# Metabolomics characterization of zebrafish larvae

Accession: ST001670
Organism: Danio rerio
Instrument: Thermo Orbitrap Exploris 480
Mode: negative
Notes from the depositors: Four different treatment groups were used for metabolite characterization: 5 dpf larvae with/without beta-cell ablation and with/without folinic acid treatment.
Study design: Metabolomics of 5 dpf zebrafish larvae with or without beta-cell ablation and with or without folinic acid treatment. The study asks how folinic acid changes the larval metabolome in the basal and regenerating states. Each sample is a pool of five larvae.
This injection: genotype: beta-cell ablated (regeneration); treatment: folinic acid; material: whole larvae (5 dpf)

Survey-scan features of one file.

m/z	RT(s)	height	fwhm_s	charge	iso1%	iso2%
371.044	187	6.6e4	30	-	-	-
97.029	189	2.5e5	6	-	-	-
94.981	190	2.3e5	5	-	-	-
313.079	190	2.0e5	19	1	24	19
160.935	190	8.3e4	35	-	-	-
91.004	190	7.6e4	59	-	-	-
302.945	190	7.3e4	29	-	-	-
179.038	191	9.9e4	25	-	-	-
173.082	191	6.5e4	33	-	-	-
85.030	192	5.1e5	8	-	-	-
308.062	192	1.2e5	26	-	-	-
165.041	192	8.6e4	19	-	-	-
188.050	192	5.9e4	21	-	-	-
730.466	192	5.6e4	14	-	-	-
371.026	193	7.0e4	30	-	-	-
97.030	194	2.6e5	6	-	-	-
117.046	194	2.4e5	42	-	-	-
280.997	194	9.7e4	15	-	-	-
305.052	194	9.0e4	27	-	-	-
100.961	194	5.4e4	5	-	-	-
85.004	194	6.1e5	10	-	-	-
299.008	196	2.4e5	18	-	-	-
832.607	196	1.0e5	35	-	-	-
94.981	197	3.8e5	10	-	-	-
190.055	197	2.5e5	38	-	-	-
325.311	197	5.4e4	16	-	-	-
85.004	198	6.2e5	4	-	-	-
85.030	198	5.1e5	3	-	-	-
176.039	198	6.0e4	31	-	-	-
331.035	198	1.2e5	16	-	-	-
137.986	199	7.5e4	37	-	-	-
141.019	200	4.7e5	57	1	9	-
113.024	200	2.8e5	4	-	-	-
280.031	200	2.3e5	32	-	-	-
318.940	200	6.7e4	27	-	-	-
313.024	200	5.5e4	17	-	-	-
97.030	200	2.5e5	6	-	-	-
829.608	200	2.0e5	33	-	-	-
863.564	200	1.5e5	34	1	55	-
335.099	200	1.0e5	25	-	-	-
776.552	200	7.3e4	12	-	-	-
744.555	200	6.3e4	43	-	-	-
846.622	200	5.9e4	28	1	64	-
122.073	200	5.5e4	36	-	-	-
348.076	200	5.4e4	16	-	-	-
85.030	201	5.6e5	8	-	-	-
228.945	201	1.1e5	21	-	-	-
321.083	201	8.6e4	30	-	-	-
99.009	202	3.2e5	23	-	-	-
320.956	202	1.2e5	19	-	-	-
421.081	203	1.1e5	21	-	-	-
352.013	203	9.5e4	26	-	-	-
204.028	203	5.8e4	10	-	-	-
79.030	203	4.0e5	21	-	-	-
298.042	203	1.4e5	30	-	-	-
403.070	203	6.7e4	13	-	-	-
202.066	203	6.5e4	20	-	-	-
140.986	205	3.1e5	37	-	-	-
97.030	205	2.5e5	9	-	-	-
132.047	205	2.3e5	18	-	-	-
106.041	205	2.1e5	29	-	-	-
165.023	205	9.8e4	35	-	-	-
105.038	205	8.7e4	23	-	-	-
395.047	205	8.5e4	14	-	-	-
244.985	205	5.8e4	44	-	-	-
94.013	206	5.7e4	23	-	-	-
199.025	207	2.5e5	40	-	-	-
85.029	207	5.3e5	3	-	-	-
218.039	207	1.9e5	35	1	21	-
775.550	207	1.1e5	23	-	-	-
609.331	208	4.9e5	12	1	35	16
311.296	208	2.3e5	10	1	17	-
566.346	208	1.8e5	10	1	27	-
197.032	208	1.3e5	35	-	-	-
830.611	208	9.6e4	31	-	-	-
323.019	208	7.8e4	22	-	-	-
256.236	208	7.1e4	49	-	-	-
227.202	208	5.7e4	14	-	-	-
626.346	209	1.8e5	13	1	42	14
470.130	209	1.0e5	16	1	28	-
438.104	210	7.8e4	16	-	-	-
118.059	210	5.6e4	38	-	-	-
85.004	211	6.2e5	8	-	-	-
104.025	211	2.8e5	42	-	-	-
153.869	211	1.7e5	17	-	-	-
192.023	211	6.5e4	15	-	-	-
79.030	212	4.2e5	9	-	-	-
117.019	212	1.8e5	17	-	-	-
788.545	213	3.8e5	23	1	49	13
129.019	213	3.0e5	36	-	-	-
130.957	213	3.0e5	41	-	-	-
166.018	213	2.1e5	14	-	-	-
214.028	213	1.7e5	14	-	-	-
580.362	213	1.3e5	8	1	31	-
254.093	213	1.2e5	15	-	-	-
196.029	213	1.0e5	12	-	-	-
210.077	213	7.2e4	16	-	-	-
174.982	213	7.2e4	40	-	-	-
316.167	213	5.6e4	13	-	-	-
337.311	213	5.4e4	14	-	-	-
85.030	213	5.0e5	11	-	-	-
94.925	213	3.4e5	5	-	-	-
252.105	213	5.6e4	7	-	-	-
92.928	214	5.8e5	5	-	-	-
95.025	215	2.6e5	29	-	-	-
221.030	215	2.3e5	32	-	-	-
96.922	215	9.2e4	10	-	-	-
212.065	215	8.2e4	55	-	-	-
275.036	215	5.5e4	20	-	-	-
220.986	215	4.6e5	27	1	8	36
135.895	215	3.6e5	26	-	-	-
132.900	215	1.8e5	24	-	-	-
169.834	215	1.6e5	14	-	-	-
192.067	215	1.4e5	12	-	-	-
137.892	215	1.3e5	23	-	-	-
145.014	215	1.2e5	39	-	-	-
175.001	215	1.2e5	40	-	-	-
132.954	215	1.1e5	40	-	-	-
289.068	215	9.8e4	16	-	-	-
95.014	215	9.3e4	31	-	-	-
254.045	215	7.7e4	26	-	-	-
329.055	215	5.9e4	14	-	-	-
293.055	216	3.2e5	16	1	14	28
223.001	216	2.2e5	35	-	-	-
218.970	216	2.0e5	14	-	-	-
153.992	216	1.8e5	51	-	-	-
236.981	216	1.3e5	18	-	-	-
268.023	216	1.2e5	27	-	-	-
219.071	216	1.1e5	23	-	-	-
171.832	216	1.0e5	12	-	-	-
315.076	216	1.0e5	11	-	-	-
216.024	216	8.3e4	16	-	-	-
514.308	216	7.4e4	3	-	-	-
250.997	216	7.2e4	20	-	-	-
220.967	216	6.6e4	10	-	-	-
269.060	216	6.0e4	12	-	-	-
364.098	217	4.0e5	16	-	-	-
256.988	217	3.7e5	18	1	8	-
201.004	217	2.5e5	47	-	-	-
167.837	217	1.3e5	14	-	-	-
374.301	217	1.1e5	15	-	-	-
155.866	217	8.6e4	16	-	-	-
177.860	217	7.8e4	28	-	-	-
220.971	217	6.9e4	7	-	-	-
178.087	217	6.5e4	16	-	-	-
259.058	217	5.9e4	16	-	-	-
372.304	218	3.1e5	18	-	-	-
860.500	218	2.0e5	12	-	-	-
255.995	218	9.3e4	15	-	-	-
182.857	218	5.7e4	24	-	-	-
342.109	219	1.4e5	20	-	-	-
782.477	219	7.0e4	13	1	71	-
355.091	219	6.9e4	16	-	-	-
240.000	220	3.4e5	26	-	-	-
215.129	220	2.3e5	15	-	-	-
576.286	220	1.9e5	13	-	-	-
272.026	220	1.7e5	19	-	-	-
332.059	220	1.1e5	16	-	-	-
582.333	220	9.2e4	10	-	-	-
373.307	220	8.5e4	13	-	-	-
578.283	220	5.5e4	9	-	-	-
79.030	220	4.0e5	26	-	-	-
563.347	220	3.6e5	21	1	29	-
269.007	220	3.3e5	24	1	30	-
822.578	220	2.9e5	29	-	-	-
861.504	220	1.3e5	10	1	79	-
824.578	220	1.2e5	24	-	-	-
257.064	220	1.2e5	25	-	-	-
144.923	220	8.9e4	9	-	-	-
108.902	220	6.3e4	15	-	-	-
437.287	221	2.1e5	10	-	-	-
363.105	221	2.0e5	16	-	-	-
194.906	221	1.4e5	13	-	-	-
180.860	221	1.2e5	26	-	-	-
450.299	221	6.4e4	9	-	-	-
371.105	221	5.7e4	18	-	-	-
220.070	221	5.7e4	21	-	-	-
584.349	222	5.6e5	9	1	33	33
208.935	222	2.0e5	23	-	-	-
464.315	222	1.5e5	8	-	-	-
365.102	222	6.7e4	12	-	-	-
139.004	222	5.8e4	57	-	-	-
570.334	222	5.5e4	10	-	-	-
823.582	222	1.5e5	28	-	-	-
591.378	222	5.8e4	10	-	-	-
577.290	223	6.3e4	13	-	-	-
103.015	224	8.6e4	46	-	-	-
279.004	224	6.8e4	30	-	-	-
524.278	224	6.2e5	17	1	34	-
85.029	224	4.1e5	3	-	-	-
544.318	224	4.0e5	9	1	30	37
565.362	224	3.1e5	7	-	-	-
277.060	224	2.8e5	26	1	14	38
80.975	224	2.3e5	10	-	-	-
234.063	224	1.4e5	25	-	-	-
526.293	224	8.2e4	14	-	-	-
582.377	224	7.9e4	9	1	55	-
568.362	224	6.9e4	12	-	-	-
289.087	224	6.3e4	13	-	-	-
211.028	224	6.3e4	12	-	-	-
